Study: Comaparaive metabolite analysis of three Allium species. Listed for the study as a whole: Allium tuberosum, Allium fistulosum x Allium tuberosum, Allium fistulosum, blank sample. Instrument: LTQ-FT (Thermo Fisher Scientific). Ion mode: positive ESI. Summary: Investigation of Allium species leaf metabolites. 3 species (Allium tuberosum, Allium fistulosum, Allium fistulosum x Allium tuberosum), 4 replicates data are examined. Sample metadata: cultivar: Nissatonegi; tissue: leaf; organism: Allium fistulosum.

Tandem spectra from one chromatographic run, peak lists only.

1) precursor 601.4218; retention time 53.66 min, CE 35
207.2012 <5.6>, 209.1839 <4.4>, 210.1185 <3.6>, 221.1590 <15.5>, 222.2203 <12.5>, 223.1829 <3.6>, 233.2906 <4.2>, 248.1770 <5.1>, 251.2434 <3.0>, 252.2325 <3.3>, 281.1805 <3.9>, 282.1978 <3.2>, 299.7504 <4.7>, 342.3260 <3.8>, 360.2539 <3.0>, 364.2416 <3.5>, 365.2847 <8.5>, 377.3170 <4.2>, 378.2266 <7.1>, 391.2842 <3.6>, 392.2774 <5.7>, 402.2748 <3.4>, 416.2378 <3.1>, 441.4230 <3.2>, 442.3276 <5.7>, 490.2910 <3.7>, 494.4166 <3.9>, 507.1920 <16.8>, 508.3122 <100.0>, 509.3990 <40.3>, 526.4459 <3.1>, 544.2425 <4.1>, 564.3675 <11.5>, 565.4249 <3.4>, 582.4134 <80.5>, 583.4405 <19.9>

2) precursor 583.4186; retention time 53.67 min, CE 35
183.1972 <6.3>, 197.2186 <6.9>, 199.1284 <5.6>, 203.1365 <6.3>, 207.0897 <6.9>, 221.2029 <24.1>, 223.2558 <6.3>, 233.2099 <5.8>, 235.1682 <6.7>, 247.2493 <8.3>, 249.1642 <6.2>, 259.1678 <6.0>, 261.2327 <6.4>, 263.2296 <8.1>, 273.1403 <6.1>, 283.2754 <10.2>, 286.1749 <5.7>, 301.2854 <9.3>, 313.3505 <5.9>, 357.3240 <10.9>, 367.2900 <6.8>, 375.3758 <19.9>, 385.2712 <9.3>, 403.3406 <11.5>, 419.3302 <5.6>, 423.4925 <5.2>, 425.1809 <10.5>, 477.3763 <5.3>, 490.8795 <28.2>, 491.5131 <58.5>, 503.1255 <6.1>, 509.4516 <8.7>, 527.3249 <10.5>, 547.3598 <21.8>, 564.6490 <13.3>, 565.4103 <100.0>

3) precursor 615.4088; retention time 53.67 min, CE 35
221.1844 <17.8>, 225.1507 <5.7>, 233.1946 <7.0>, 261.2470 <5.7>, 271.1411 <6.4>, 272.9404 <5.8>, 281.3062 <4.3>, 285.2338 <8.0>, 286.1598 <22.9>, 287.2486 <6.8>, 299.2731 <5.0>, 311.2374 <5.5>, 312.2052 <8.2>, 313.1565 <5.9>, 315.2153 <4.7>, 335.3046 <4.8>, 337.2654 <7.7>, 363.1675 <5.1>, 367.3273 <4.4>, 377.2714 <10.7>, 389.2986 <7.6>, 407.3115 <4.6>, 417.2803 <6.5>, 423.2714 <4.7>, 441.3690 <6.3>, 459.2961 <9.3>, 491.3281 <4.9>, 503.4095 <5.5>, 505.3444 <9.4>, 509.2621 <6.2>, 517.3697 <7.2>, 523.4481 <100.0>, 541.3272 <15.8>, 559.4367 <5.5>, 579.4200 <12.7>, 597.4730 <93.4>

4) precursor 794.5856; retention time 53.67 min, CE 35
249.0025 <2.3>, 267.2025 <2.8>, 283.1683 <2.1>, 316.8462 <2.1>, 337.2532 <6.2>, 343.0350 <3.4>, 355.1235 <2.3>, 356.2159 <2.1>, 368.3427 <2.1>, 371.2238 <3.1>, 372.0097 <2.2>, 373.2459 <4.5>, 389.2646 <2.0>, 428.9229 <5.4>, 431.2218 <2.6>, 433.1797 <2.7>, 503.3194 <2.1>, 505.1658 <5.1>, 523.2259 <2.4>, 531.3572 <2.9>, 545.4302 <2.7>, 597.5693 <28.3>, 615.4946 <100.0>, 648.2397 <3.1>, 709.2820 <2.1>, 737.8580 <2.2>, 738.6791 <2.7>, 743.4372 <2.3>, 744.5954 <5.7>, 759.0983 <8.5>, 759.7441 <2.8>, 774.4904 <2.2>, 776.8895 <5.7>

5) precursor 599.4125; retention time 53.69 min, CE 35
189.0993 <2.7>, 203.1689 <3.6>, 207.2016 <3.1>, 209.1884 <2.8>, 219.1511 <2.4>, 221.1465 <15.4>, 223.1905 <3.8>, 225.2728 <4.3>, 233.2791 <5.4>, 235.2113 <2.6>, 281.1086 <7.8>, 287.3461 <3.2>, 291.2247 <3.2>, 299.3292 <3.7>, 303.0648 <2.4>, 311.1241 <2.9>, 341.3220 <3.4>, 364.3566 <3.0>, 365.3397 <3.8>, 369.4576 <2.4>, 371.3241 <3.2>, 373.3705 <2.4>, 377.2590 <2.9>, 389.3676 <2.6>, 390.4736 <3.1>, 401.2109 <2.7>, 415.4324 <3.8>, 441.3106 <10.4>, 471.3577 <2.5>, 489.4732 <5.0>, 493.4147 <3.7>, 506.8095 <5.5>, 507.4254 <100.0>, 545.5404 <3.0>, 563.3660 <8.2>, 581.4543 <31.7>

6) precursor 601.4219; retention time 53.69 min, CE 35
207.2479 <6.3>, 209.2245 <5.4>, 211.1600 <5.1>, 221.1386 <18.1>, 222.2039 <11.6>, 234.1935 <5.8>, 235.2837 <4.4>, 237.1668 <5.1>, 238.2486 <4.4>, 281.3130 <4.8>, 282.2011 <5.2>, 286.2103 <4.4>, 288.2033 <3.8>, 299.3232 <3.5>, 330.4036 <4.5>, 362.4166 <3.6>, 364.2921 <4.4>, 365.3561 <7.0>, 366.2510 <3.6>, 374.2745 <4.1>, 377.3129 <3.6>, 378.3319 <7.6>, 391.4014 <6.1>, 392.3846 <5.4>, 393.2395 <3.6>, 402.4324 <4.4>, 442.3106 <7.4>, 490.3618 <5.5>, 495.5154 <3.5>, 507.4205 <24.2>, 508.3740 <100.0>, 509.4523 <34.9>, 564.3425 <16.5>, 565.3953 <3.9>, 582.3941 <88.5>, 583.4023 <22.3>

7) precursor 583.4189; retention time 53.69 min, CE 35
195.1935 <6.5>, 207.1692 <7.5>, 217.2510 <5.5>, 221.1036 <34.9>, 233.2583 <6.7>, 235.1046 <7.8>, 247.1889 <8.3>, 249.1933 <6.8>, 257.2697 <6.1>, 275.2213 <7.7>, 283.1633 <8.9>, 287.2697 <7.7>, 299.2536 <5.9>, 301.2967 <10.6>, 333.4121 <5.3>, 347.1656 <5.5>, 349.0089 <5.8>, 357.3651 <7.6>, 375.2723 <20.5>, 379.3146 <7.8>, 385.3146 <8.5>, 389.4088 <5.7>, 403.3978 <6.9>, 409.2410 <6.6>, 423.3837 <5.2>, 425.2859 <12.0>, 430.2378 <5.7>, 437.4693 <5.1>, 490.2591 <8.6>, 491.3488 <77.2>, 503.3622 <7.1>, 509.3913 <8.2>, 527.2009 <6.6>, 547.3889 <11.9>, 564.9278 <22.7>, 565.5580 <100.0>

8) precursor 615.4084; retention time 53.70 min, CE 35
195.0503 <5.1>, 197.2537 <6.1>, 203.2293 <5.1>, 207.1459 <6.4>, 221.2086 <17.2>, 225.1532 <6.0>, 233.2561 <5.7>, 244.9608 <5.0>, 249.1812 <5.8>, 259.3078 <7.7>, 261.2922 <7.0>, 273.2833 <5.7>, 285.2225 <11.8>, 286.2563 <29.3>, 297.2202 <6.8>, 325.2427 <6.6>, 331.2844 <5.0>, 337.2221 <7.7>, 339.2064 <5.5>, 357.4147 <5.4>, 377.3413 <8.4>, 387.3024 <5.6>, 407.1368 <7.4>, 417.4108 <6.0>, 441.3142 <5.9>, 449.3857 <5.1>, 459.2553 <7.9>, 503.4532 <5.3>, 505.4575 <15.9>, 517.5634 <6.5>, 523.4267 <99.8>, 541.4296 <17.8>, 545.3403 <5.1>, 559.4561 <5.0>, 579.3208 <10.3>, 597.4224 <100.0>

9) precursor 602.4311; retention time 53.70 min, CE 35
208.1961 <3.6>, 209.2072 <3.7>, 210.0912 <3.9>, 211.1700 <3.7>, 221.1758 <5.7>, 222.1506 <9.2>, 223.1425 <8.2>, 235.1917 <3.4>, 249.2160 <4.0>, 265.2927 <3.6>, 283.2988 <4.2>, 288.3091 <4.0>, 301.2837 <4.6>, 361.3306 <5.5>, 365.3414 <3.8>, 366.3487 <4.5>, 378.3730 <5.8>, 379.3112 <7.4>, 392.4633 <4.8>, 393.3883 <5.3>, 403.3468 <3.8>, 420.2164 <3.5>, 421.4144 <4.9>, 443.3084 <4.0>, 495.2372 <5.8>, 507.2092 <3.4>, 508.3327 <23.5>, 509.3572 <78.6>, 510.3508 <28.1>, 527.4359 <3.8>, 543.2606 <4.2>, 545.3038 <4.2>, 547.3859 <3.7>, 565.3865 <14.0>, 583.3652 <100.0>, 584.3945 <22.9>

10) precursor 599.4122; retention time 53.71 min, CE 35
181.2150 <2.1>, 209.1458 <4.0>, 221.1476 <18.0>, 233.2226 <3.0>, 235.2911 <2.7>, 237.2810 <2.2>, 247.1871 <2.6>, 258.9307 <3.2>, 261.3216 <2.4>, 263.0433 <2.7>, 273.2074 <3.5>, 281.2147 <6.5>, 285.0923 <2.5>, 287.2781 <3.1>, 291.3601 <2.1>, 299.1968 <5.2>, 311.3547 <2.3>, 359.1252 <2.1>, 364.3694 <4.1>, 377.3343 <4.6>, 391.3384 <3.9>, 401.3214 <2.5>, 415.4232 <5.0>, 419.3363 <3.2>, 441.2867 <6.2>, 489.3836 <5.4>, 507.3207 <100.0>, 543.1574 <2.3>, 563.2844 <6.0>, 581.4573 <25.2>

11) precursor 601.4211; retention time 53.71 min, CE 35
207.2451 <3.5>, 208.2011 <4.1>, 209.2100 <3.6>, 210.1725 <3.7>, 221.1464 <15.1>, 222.1651 <12.1>, 223.1523 <4.4>, 233.2165 <3.4>, 237.1689 <5.2>, 238.2821 <4.3>, 259.2147 <4.4>, 282.1309 <4.7>, 285.2622 <3.9>, 287.2410 <5.1>, 322.1911 <3.7>, 365.4185 <5.6>, 366.2858 <5.7>, 377.3370 <5.1>, 378.2551 <6.8>, 379.4262 <4.4>, 391.3038 <3.5>, 392.3367 <8.0>, 416.2618 <3.6>, 424.3480 <4.2>, 442.3577 <8.7>, 490.4131 <4.6>, 494.4533 <6.5>, 507.2506 <26.2>, 508.2449 <100.0>, 509.3121 <42.1>, 526.4042 <5.4>, 544.3875 <3.5>, 564.4109 <12.8>, 565.4547 <6.2>, 582.3715 <78.4>, 583.4971 <19.5>

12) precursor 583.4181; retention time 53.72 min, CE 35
185.1465 <4.4>, 197.2294 <5.1>, 203.2228 <5.8>, 209.1806 <8.9>, 217.1805 <4.7>, 221.2424 <21.4>, 223.2562 <5.5>, 235.0186 <6.2>, 247.1542 <7.0>, 249.2716 <4.3>, 259.2596 <4.8>, 263.2576 <5.0>, 265.2994 <4.7>, 275.2286 <7.7>, 283.1280 <5.9>, 287.2887 <9.3>, 289.3054 <4.7>, 297.2769 <6.6>, 301.3164 <6.9>, 331.3021 <5.0>, 347.1826 <4.6>, 357.3196 <8.5>, 359.3102 <4.3>, 379.3558 <8.9>, 385.4220 <7.5>, 399.3094 <6.4>, 403.3847 <10.5>, 423.3514 <5.2>, 425.4213 <9.4>, 477.2538 <5.0>, 490.1843 <6.8>, 491.4084 <84.0>, 509.4017 <8.4>, 527.2386 <7.5>, 547.5244 <14.0>, 565.3104 <100.0>

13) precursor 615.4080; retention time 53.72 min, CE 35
221.1625 <10.8>, 225.2471 <4.3>, 233.2372 <6.1>, 245.2714 <4.8>, 247.2077 <4.6>, 249.2810 <4.5>, 259.1389 <5.5>, 271.2444 <5.4>, 273.3122 <5.6>, 286.2258 <21.3>, 287.3434 <6.7>, 289.1938 <4.8>, 299.2494 <5.7>, 303.1730 <5.6>, 312.2452 <5.7>, 315.2590 <5.0>, 335.3663 <5.7>, 337.3069 <8.0>, 339.2429 <6.1>, 371.4379 <5.6>, 375.2062 <4.5>, 377.2974 <9.1>, 389.2355 <8.0>, 393.3698 <4.6>, 407.3964 <6.7>, 439.3397 <4.4>, 459.3546 <7.5>, 503.4481 <5.2>, 505.4276 <11.0>, 517.3606 <8.0>, 523.2902 <94.9>, 531.3800 <6.6>, 541.5089 <13.7>, 559.4957 <5.2>, 579.4419 <10.3>, 597.4540 <100.0>

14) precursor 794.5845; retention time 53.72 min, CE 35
266.9138 <3.4>, 268.1930 <2.0>, 268.9185 <3.0>, 272.9037 <3.6>, 282.1639 <7.9>, 335.3882 <5.0>, 337.0529 <5.5>, 341.2338 <2.3>, 374.1729 <3.1>, 375.1205 <2.3>, 408.2931 <3.9>, 446.0689 <3.8>, 456.9387 <3.8>, 505.3202 <5.5>, 506.1364 <2.6>, 531.9233 <2.8>, 553.1904 <2.3>, 581.6284 <2.1>, 597.2388 <9.5>, 615.5013 <100.0>, 705.2253 <2.3>, 740.9754 <3.1>, 744.3043 <5.2>, 758.8414 <4.1>, 777.1112 <5.1>, 778.8504 <2.9>

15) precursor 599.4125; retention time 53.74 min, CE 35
191.0789 <2.1>, 203.0749 <2.5>, 207.2096 <4.0>, 209.1997 <2.5>, 211.2197 <2.1>, 221.1965 <16.6>, 223.2057 <3.4>, 235.2373 <2.9>, 237.2340 <2.4>, 247.2589 <2.6>, 251.2227 <2.9>, 261.2587 <3.5>, 281.2350 <5.4>, 287.2206 <2.1>, 291.3150 <2.0>, 299.2355 <4.0>, 307.3473 <2.0>, 311.1995 <2.9>, 359.3174 <3.0>, 364.3131 <3.2>, 373.3248 <4.0>, 377.2119 <4.9>, 387.3397 <2.4>, 391.1062 <5.0>, 401.3884 <2.1>, 415.3882 <4.4>, 419.4089 <2.5>, 423.3180 <2.0>, 431.4622 <2.5>, 441.5266 <5.9>, 489.4725 <3.0>, 493.2898 <3.0>, 507.3090 <100.0>, 563.4421 <4.5>, 581.4575 <28.3>

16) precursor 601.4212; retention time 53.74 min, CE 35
203.1319 <4.4>, 207.2079 <4.4>, 221.2255 <20.3>, 222.2705 <12.9>, 223.2372 <4.5>, 233.2562 <5.3>, 248.1904 <4.3>, 263.2036 <4.5>, 281.3415 <5.0>, 282.2080 <4.5>, 289.2290 <4.6>, 300.1926 <5.8>, 304.1122 <4.3>, 359.3646 <4.1>, 360.2791 <4.2>, 364.0327 <4.6>, 365.2696 <7.5>, 366.2758 <7.6>, 377.3140 <5.1>, 378.2071 <8.2>, 391.3751 <7.2>, 392.3548 <8.7>, 416.4011 <5.6>, 419.3780 <4.4>, 420.4118 <5.8>, 424.1979 <4.1>, 432.3086 <4.4>, 442.2592 <7.5>, 490.4557 <4.9>, 507.5169 <29.3>, 508.3842 <93.8>, 509.4232 <48.7>, 564.3425 <14.9>, 565.3066 <5.1>, 582.4101 <100.0>, 583.4832 <33.1>

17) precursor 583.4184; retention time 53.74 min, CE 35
207.1239 <5.2>, 209.0860 <7.9>, 221.2150 <29.2>, 233.2696 <6.5>, 247.1745 <6.4>, 249.2760 <6.0>, 261.3222 <5.4>, 263.0567 <5.7>, 265.2076 <4.8>, 283.3312 <8.8>, 285.1694 <5.9>, 286.1454 <4.5>, 287.2308 <6.7>, 301.1983 <6.0>, 311.2057 <5.5>, 312.3535 <5.5>, 329.2983 <5.1>, 331.1724 <5.7>, 349.3821 <4.8>, 357.3392 <9.3>, 371.2051 <4.6>, 373.2445 <4.9>, 375.2277 <21.5>, 377.3621 <6.0>, 385.2656 <4.9>, 393.3629 <4.8>, 399.2969 <5.6>, 403.3336 <11.3>, 425.4341 <8.3>, 477.3196 <6.6>, 491.3976 <96.1>, 503.3509 <5.4>, 509.3082 <11.1>, 527.4042 <5.1>, 547.3431 <18.5>, 565.4448 <100.0>

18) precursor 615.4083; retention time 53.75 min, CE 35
207.2536 <3.9>, 221.1282 <16.7>, 225.2845 <4.8>, 249.2376 <4.2>, 261.0856 <4.8>, 273.2028 <4.5>, 283.1710 <4.5>, 285.1469 <7.6>, 286.2364 <19.3>, 287.2681 <4.5>, 297.3365 <6.7>, 299.2626 <4.5>, 311.2502 <4.2>, 312.2596 <5.6>, 337.3946 <5.4>, 353.3817 <4.6>, 359.2598 <6.2>, 371.4432 <5.1>, 377.2535 <6.6>, 389.3445 <9.4>, 431.3901 <4.3>, 435.4456 <4.3>, 441.3231 <5.3>, 459.2711 <6.4>, 489.3735 <4.0>, 503.3069 <4.7>, 505.4724 <13.9>, 517.5185 <6.7>, 523.3523 <100.0>, 531.4101 <4.0>, 541.4992 <11.9>, 545.4020 <5.3>, 557.6886 <4.1>, 559.4483 <4.1>, 579.4197 <6.3>, 597.4086 <80.2>

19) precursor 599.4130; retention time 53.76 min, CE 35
197.1146 <2.8>, 207.2314 <4.8>, 209.2408 <5.0>, 211.1512 <2.7>, 221.1152 <20.6>, 223.1079 <3.6>, 233.0654 <3.7>, 235.1809 <3.4>, 247.0645 <4.1>, 273.0183 <3.2>, 275.2468 <2.9>, 281.2229 <5.7>, 287.2396 <2.6>, 299.1788 <5.8>, 303.2404 <3.4>, 355.3469 <3.6>, 364.3485 <6.2>, 365.2712 <3.9>, 373.2410 <3.1>, 377.3716 <6.9>, 387.3412 <3.3>, 391.3169 <7.7>, 397.2057 <2.6>, 401.2950 <3.3>, 413.3365 <2.5>, 415.4495 <3.9>, 419.4160 <5.0>, 423.3409 <2.5>, 431.3798 <2.7>, 441.2933 <7.3>, 489.3592 <7.4>, 493.3641 <4.8>, 507.3075 <100.0>, 525.3723 <3.0>, 563.4669 <6.2>, 581.4683 <30.4>

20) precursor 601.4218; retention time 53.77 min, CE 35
207.1514 <7.0>, 209.2047 <4.9>, 221.2305 <19.5>, 222.1790 <10.5>, 223.1944 <4.8>, 224.2604 <4.1>, 233.2575 <5.1>, 247.2074 <4.3>, 250.1952 <3.7>, 273.2570 <3.9>, 274.1753 <3.7>, 287.2760 <4.2>, 299.2021 <5.0>, 360.1969 <5.2>, 361.2872 <3.7>, 365.2956 <7.8>, 366.2758 <4.0>, 374.2718 <5.7>, 377.2604 <5.6>, 378.2648 <8.4>, 391.2849 <6.2>, 392.4129 <9.4>, 420.3605 <6.8>, 432.4601 <4.7>, 441.2354 <4.9>, 442.3168 <7.8>, 490.4119 <4.4>, 494.3303 <4.7>, 507.4622 <28.9>, 508.3259 <100.0>, 509.4171 <32.6>, 526.3817 <4.6>, 543.8754 <3.9>, 564.3781 <13.5>, 582.3895 <86.7>, 583.3864 <19.4>

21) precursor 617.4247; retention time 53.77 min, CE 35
207.2459 <4.0>, 221.2516 <9.2>, 222.1859 <4.2>, 247.2037 <3.8>, 286.3080 <15.3>, 287.2429 <13.3>, 313.2994 <5.0>, 315.2325 <5.8>, 334.2584 <3.7>, 372.4401 <4.1>, 377.3035 <4.8>, 378.2252 <9.2>, 379.2471 <5.4>, 390.3054 <6.7>, 404.3002 <3.7>, 431.3036 <4.3>, 488.4672 <3.7>, 490.3722 <7.2>, 504.4011 <5.9>, 505.3773 <4.8>, 506.4190 <12.0>, 518.4702 <7.6>, 523.1632 <8.3>, 524.3638 <68.6>, 525.4856 <13.9>, 532.3378 <7.3>, 542.3491 <18.2>, 543.4112 <5.0>, 546.4370 <5.9>, 558.4952 <3.9>, 559.4407 <4.2>, 560.4188 <5.4>, 580.4138 <9.9>, 581.3902 <4.2>, 598.4705 <100.0>, 599.4116 <33.0>

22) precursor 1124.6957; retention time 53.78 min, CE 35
864.5127 <2.3>, 994.5105 <2.9>, 995.5669 <7.3>, 1038.6252 <3.7>, 1065.6907 <52.8>, 1066.6460 <100.0>, 1067.6810 <6.0>, 1096.6899 <3.0>, 1105.6162 <10.7>, 1106.6373 <29.8>

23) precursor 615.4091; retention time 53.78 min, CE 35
207.0713 <7.9>, 221.1703 <13.8>, 225.2813 <5.7>, 233.2281 <5.1>, 286.2588 <19.4>, 287.3189 <4.7>, 299.3476 <6.6>, 301.2568 <5.5>, 312.2235 <6.0>, 313.3876 <5.2>, 317.3556 <5.0>, 329.1544 <4.8>, 337.3726 <6.3>, 339.3091 <8.3>, 341.2964 <5.1>, 359.3747 <6.0>, 363.2902 <5.0>, 367.2077 <4.8>, 371.4437 <5.7>, 377.3663 <8.1>, 389.3125 <7.2>, 393.2377 <6.2>, 401.3943 <4.8>, 427.3109 <4.8>, 441.3573 <6.1>, 449.2620 <7.0>, 459.3546 <5.0>, 475.4198 <5.0>, 503.3846 <6.1>, 505.3949 <17.4>, 523.4067 <99.2>, 531.5012 <6.4>, 541.4161 <17.3>, 559.5571 <5.1>, 579.3886 <11.1>, 597.4025 <100.0>

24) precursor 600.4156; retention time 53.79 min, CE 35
197.1759 <4.8>, 203.1335 <5.5>, 207.1617 <6.4>, 209.1283 <5.9>, 221.1781 <24.6>, 222.1854 <3.4>, 223.1993 <3.5>, 233.0954 <3.6>, 235.2534 <3.8>, 247.2487 <3.8>, 249.2406 <4.4>, 251.3051 <4.1>, 259.1298 <3.6>, 281.2050 <7.3>, 287.2896 <4.8>, 299.3146 <8.0>, 359.3314 <3.8>, 364.3015 <4.8>, 365.2634 <5.4>, 373.2368 <3.5>, 377.3630 <6.4>, 391.3343 <11.5>, 392.2734 <3.6>, 415.3138 <4.3>, 417.2943 <3.5>, 419.4414 <6.9>, 431.3099 <3.6>, 441.3168 <9.2>, 489.4655 <4.1>, 493.4015 <6.4>, 507.3297 <100.0>, 508.3946 <39.7>, 543.2735 <4.1>, 563.3726 <8.1>, 581.3761 <50.7>, 582.4138 <20.6>

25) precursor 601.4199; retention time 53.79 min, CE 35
203.2315 <4.8>, 207.2285 <5.6>, 209.2097 <8.2>, 210.1715 <5.1>, 221.1215 <18.6>, 222.1285 <14.4>, 223.1699 <4.8>, 233.1894 <6.1>, 234.1250 <5.4>, 237.2728 <4.6>, 287.2831 <4.7>, 360.2718 <5.5>, 365.3500 <5.7>, 366.4378 <5.4>, 374.4022 <4.6>, 377.3737 <4.7>, 378.3264 <9.7>, 388.4538 <4.8>, 392.3033 <10.5>, 416.3077 <5.2>, 419.4229 <5.2>, 420.3755 <7.8>, 432.3543 <5.9>, 441.1936 <5.0>, 442.3771 <8.0>, 493.7617 <5.4>, 494.3979 <5.5>, 507.5574 <35.9>, 508.3782 <100.0>, 509.4330 <19.5>, 526.2825 <5.3>, 544.3917 <6.3>, 564.4175 <12.6>, 565.3780 <4.7>, 582.4244 <98.0>, 583.3735 <23.2>

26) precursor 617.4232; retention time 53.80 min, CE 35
221.0384 <11.7>, 222.1234 <4.5>, 249.3095 <3.6>, 259.2087 <3.6>, 286.2261 <11.1>, 287.3413 <10.3>, 288.2768 <5.2>, 298.2046 <3.6>, 299.3581 <5.3>, 312.2560 <4.5>, 317.3406 <4.0>, 338.2796 <3.8>, 375.0156 <4.2>, 376.4030 <3.6>, 378.3433 <4.8>, 390.3229 <5.0>, 391.3116 <5.3>, 418.3866 <3.6>, 490.3721 <3.8>, 504.3767 <3.6>, 505.5182 <3.7>, 506.3854 <10.2>, 518.4587 <6.0>, 523.5442 <14.5>, 524.4052 <59.8>, 525.3146 <12.3>, 532.4499 <9.0>, 542.5014 <13.8>, 543.4371 <3.8>, 558.4747 <5.3>, 559.4207 <6.3>, 560.5270 <5.5>, 580.3871 <9.0>, 581.4964 <5.4>, 598.4147 <100.0>, 599.4247 <30.7>

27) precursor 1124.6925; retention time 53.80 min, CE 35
994.7373 <4.1>, 995.6394 <6.0>, 1038.6436 <3.3>, 1065.6406 <33.7>, 1066.6205 <100.0>, 1067.7103 <6.2>, 1096.6067 <3.4>, 1105.7081 <8.2>, 1106.7166 <24.3>

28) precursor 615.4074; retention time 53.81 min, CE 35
207.1475 <5.7>, 209.1684 <4.7>, 221.1492 <15.0>, 225.2569 <4.6>, 233.2722 <5.8>, 247.3068 <5.9>, 273.1941 <5.7>, 286.2798 <13.8>, 297.2281 <6.0>, 311.3746 <4.7>, 315.2739 <4.5>, 317.2577 <5.8>, 331.2737 <4.6>, 337.3840 <8.2>, 363.4177 <5.0>, 371.3283 <7.9>, 377.3129 <6.9>, 389.4075 <7.0>, 393.3147 <4.8>, 415.2139 <4.6>, 417.3021 <4.5>, 429.4017 <4.6>, 441.3108 <5.0>, 449.3334 <6.2>, 459.3319 <5.9>, 489.4288 <6.0>, 491.2813 <5.9>, 503.3404 <9.2>, 505.4697 <14.8>, 517.3810 <6.6>, 523.3210 <86.1>, 541.5167 <16.3>, 545.4225 <5.1>, 557.5089 <4.9>, 579.4247 <9.7>, 597.4095 <100.0>

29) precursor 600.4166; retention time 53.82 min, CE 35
203.1312 <8.7>, 207.2314 <8.6>, 209.2246 <11.5>, 211.2506 <4.8>, 221.1936 <40.2>, 222.2817 <6.3>, 223.2299 <6.7>, 237.2827 <5.9>, 240.9628 <5.2>, 247.1394 <5.2>, 277.0039 <6.5>, 281.3188 <6.5>, 287.2698 <7.0>, 299.1587 <13.7>, 343.1330 <5.5>, 359.3615 <5.3>, 364.3967 <12.3>, 365.3580 <8.8>, 373.3265 <6.8>, 377.3740 <10.9>, 387.2646 <6.3>, 391.3289 <16.4>, 401.4308 <5.5>, 419.4072 <10.2>, 431.2325 <7.3>, 441.4160 <11.9>, 442.4227 <6.0>, 489.4378 <8.1>, 493.3851 <6.5>, 507.3077 <100.0>, 508.3251 <64.9>, 543.2690 <5.8>, 563.5008 <14.6>, 564.5002 <7.2>, 581.3524 <76.0>, 582.4174 <24.2>

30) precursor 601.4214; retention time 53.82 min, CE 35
197.2188 <5.4>, 203.1809 <4.0>, 207.1646 <5.2>, 209.2477 <8.9>, 221.1446 <22.1>, 222.1914 <14.5>, 223.2230 <5.4>, 233.2441 <6.5>, 234.2632 <4.1>, 237.2519 <4.4>, 274.2473 <4.5>, 281.1530 <4.6>, 299.2881 <4.0>, 300.3665 <9.1>, 362.4188 <4.3>, 365.2429 <7.2>, 366.2162 <5.4>, 377.2711 <6.0>, 378.2986 <8.0>, 391.1813 <6.8>, 392.3476 <10.1>, 416.3078 <5.0>, 420.4247 <7.2>, 432.3428 <8.1>, 442.3596 <7.1>, 490.3815 <4.3>, 494.5109 <5.5>, 507.3392 <24.5>, 508.3682 <100.0>, 509.4233 <19.7>, 526.3419 <4.1>, 544.4104 <5.7>, 564.4194 <16.3>, 565.2225 <4.2>, 582.4401 <83.3>, 583.5513 <20.9>

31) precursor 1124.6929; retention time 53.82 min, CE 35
863.5359 <2.7>, 864.5394 <2.3>, 994.5813 <5.7>, 995.5825 <8.3>, 1037.8201 <2.9>, 1038.6797 <3.1>, 1065.6935 <71.3>, 1066.6704 <100.0>, 1067.7000 <4.5>, 1096.6727 <3.9>, 1105.7075 <15.4>, 1106.6700 <23.7>

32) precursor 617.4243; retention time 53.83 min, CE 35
203.2285 <4.0>, 209.2253 <4.4>, 221.1070 <8.9>, 222.2613 <5.5>, 286.2623 <10.2>, 287.2076 <9.4>, 289.1328 <3.6>, 299.1979 <5.3>, 313.2766 <4.7>, 327.2581 <4.1>, 335.7077 <5.9>, 364.2249 <3.9>, 378.3807 <3.9>, 379.4076 <3.7>, 391.2952 <5.3>, 418.2880 <4.4>, 431.3586 <5.7>, 462.3723 <3.7>, 490.5079 <5.4>, 504.5575 <5.4>, 505.4255 <3.8>, 506.4238 <11.7>, 518.3959 <7.5>, 523.5464 <14.0>, 524.3831 <46.8>, 525.4025 <15.9>, 532.2468 <5.8>, 542.3616 <13.6>, 543.3299 <4.6>, 558.3572 <6.4>, 559.4648 <5.1>, 560.5319 <4.0>, 580.3537 <10.4>, 581.3947 <5.8>, 598.4690 <100.0>, 599.4266 <64.4>

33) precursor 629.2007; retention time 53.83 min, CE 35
185.9851 <3.0>, 264.8082 <7.5>, 285.1866 <4.3>, 286.2494 <8.3>, 371.3412 <3.0>, 379.2870 <5.7>, 388.1481 <4.3>, 388.7610 <6.5>, 409.0020 <4.7>, 415.2713 <100.0>, 416.3519 <17.3>, 425.3396 <3.2>, 428.2682 <4.3>, 431.1594 <9.0>, 438.3281 <4.5>, 488.5936 <7.7>, 491.3148 <4.4>, 492.8486 <7.1>, 497.5716 <3.4>, 503.7723 <4.1>, 513.3315 <2.9>, 516.2277 <9.5>, 523.8220 <12.8>, 527.0696 <2.9>, 531.3232 <3.3>, 534.7042 <5.5>, 536.3717 <8.5>, 543.4323 <7.2>, 555.5883 <2.8>, 559.1968 <5.9>, 582.4735 <11.8>, 584.4650 <4.0>, 592.3151 <3.7>, 597.1706 <7.0>, 610.4810 <30.5>, 611.3290 <22.3>

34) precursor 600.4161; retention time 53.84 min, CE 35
203.1171 <7.0>, 207.2223 <7.7>, 209.2639 <8.2>, 221.1369 <37.4>, 222.2628 <4.3>, 233.2888 <7.0>, 237.2494 <4.6>, 247.2009 <7.0>, 261.2050 <4.7>, 275.2828 <4.2>, 277.0781 <7.0>, 281.1619 <7.3>, 287.2075 <5.6>, 299.2519 <11.3>, 321.2599 <4.3>, 325.2703 <4.4>, 361.3750 <4.4>, 364.2963 <6.5>, 365.2199 <7.5>, 377.2342 <10.9>, 387.3913 <7.2>, 391.3200 <11.7>, 392.2711 <4.9>, 401.2662 <5.2>, 419.3375 <10.8>, 431.3119 <8.0>, 441.2880 <7.6>, 489.4125 <4.5>, 493.2170 <4.2>, 507.3253 <100.0>, 508.3367 <34.0>, 543.2274 <10.2>, 563.4632 <9.4>, 564.5432 <5.3>, 581.3878 <62.6>, 582.4343 <25.4>

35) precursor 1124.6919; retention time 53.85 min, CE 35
864.5914 <2.4>, 994.6029 <3.6>, 995.6165 <8.0>, 1037.8701 <2.1>, 1038.7366 <3.5>, 1065.8293 <48.0>, 1066.6910 <100.0>, 1067.6565 <6.7>, 1096.7291 <4.7>, 1105.5972 <6.9>, 1106.6497 <31.3>

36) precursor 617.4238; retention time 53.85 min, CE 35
209.2020 <4.5>, 221.1656 <17.4>, 273.2605 <5.1>, 286.2328 <12.7>, 287.2891 <18.2>, 299.3523 <6.2>, 313.2989 <4.4>, 365.2614 <5.6>, 372.3838 <4.4>, 377.1332 <4.4>, 391.4117 <7.1>, 408.4048 <6.8>, 427.4187 <4.5>, 431.3559 <5.3>, 442.2966 <4.9>, 474.8072 <4.6>, 492.3837 <5.4>, 493.5222 <4.5>, 504.4774 <6.5>, 506.4710 <6.3>, 510.5356 <7.1>, 518.7143 <4.9>, 523.4760 <15.5>, 524.3688 <66.5>, 525.4059 <13.6>, 532.2273 <6.8>, 540.1658 <4.6>, 542.2303 <17.8>, 543.6466 <5.7>, 558.4484 <5.6>, 559.3597 <5.1>, 561.5498 <4.5>, 580.4359 <7.8>, 581.3710 <8.0>, 598.4654 <100.0>, 599.4904 <63.7>

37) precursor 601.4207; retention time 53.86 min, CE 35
207.2122 <5.3>, 209.2051 <9.8>, 210.2389 <5.1>, 221.1590 <27.3>, 222.2468 <19.3>, 223.2317 <6.5>, 224.2771 <6.2>, 233.1622 <6.6>, 237.2515 <4.5>, 247.2822 <4.7>, 251.1809 <4.9>, 287.2191 <5.8>, 299.2785 <6.8>, 300.2645 <7.7>, 344.4019 <4.7>, 360.3538 <5.8>, 365.2574 <8.3>, 366.3443 <6.2>, 377.2576 <4.8>, 378.2109 <8.8>, 391.2567 <9.2>, 392.3812 <15.1>, 419.4628 <8.1>, 420.4212 <12.6>, 432.2869 <8.0>, 442.3571 <6.0>, 490.4122 <4.7>, 507.5376 <26.5>, 508.3690 <100.0>, 509.3403 <18.7>, 526.2938 <7.2>, 542.4855 <4.5>, 544.2180 <14.1>, 564.3550 <13.4>, 582.3946 <91.1>, 583.3691 <22.7>

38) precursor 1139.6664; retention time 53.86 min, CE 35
1010.5498 <3.3>, 1053.5894 <2.7>, 1081.6335 <100.0>, 1082.6105 <6.7>, 1111.8271 <2.1>, 1121.6260 <36.1>, 1122.6393 <2.2>

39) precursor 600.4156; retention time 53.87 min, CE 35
181.1039 <7.2>, 195.2108 <5.7>, 197.2208 <6.1>, 207.1999 <7.5>, 209.2009 <10.3>, 221.0669 <52.2>, 222.2049 <13.9>, 223.2554 <10.1>, 233.1030 <8.1>, 247.2719 <7.9>, 275.2353 <6.2>, 281.2482 <7.1>, 285.3150 <6.0>, 299.2564 <12.3>, 313.2897 <7.3>, 359.3350 <8.3>, 361.2990 <7.3>, 364.2523 <6.9>, 365.3483 <11.6>, 373.2231 <7.2>, 377.2504 <16.7>, 387.3115 <9.3>, 391.2213 <20.8>, 392.1999 <7.0>, 413.3466 <8.0>, 419.2751 <13.3>, 420.3048 <6.2>, 431.2869 <11.0>, 441.3459 <10.2>, 507.3353 <100.0>, 508.4206 <53.7>, 525.3412 <9.6>, 543.4400 <11.1>, 563.3829 <15.8>, 581.3792 <84.1>, 582.3935 <31.8>

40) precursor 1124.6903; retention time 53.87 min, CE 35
864.4878 <2.8>, 994.5214 <2.9>, 995.5945 <7.9>, 1038.6794 <5.1>, 1065.7648 <43.7>, 1066.6475 <100.0>, 1067.6257 <6.5>, 1096.6780 <4.1>, 1105.6758 <7.0>, 1106.6943 <27.5>
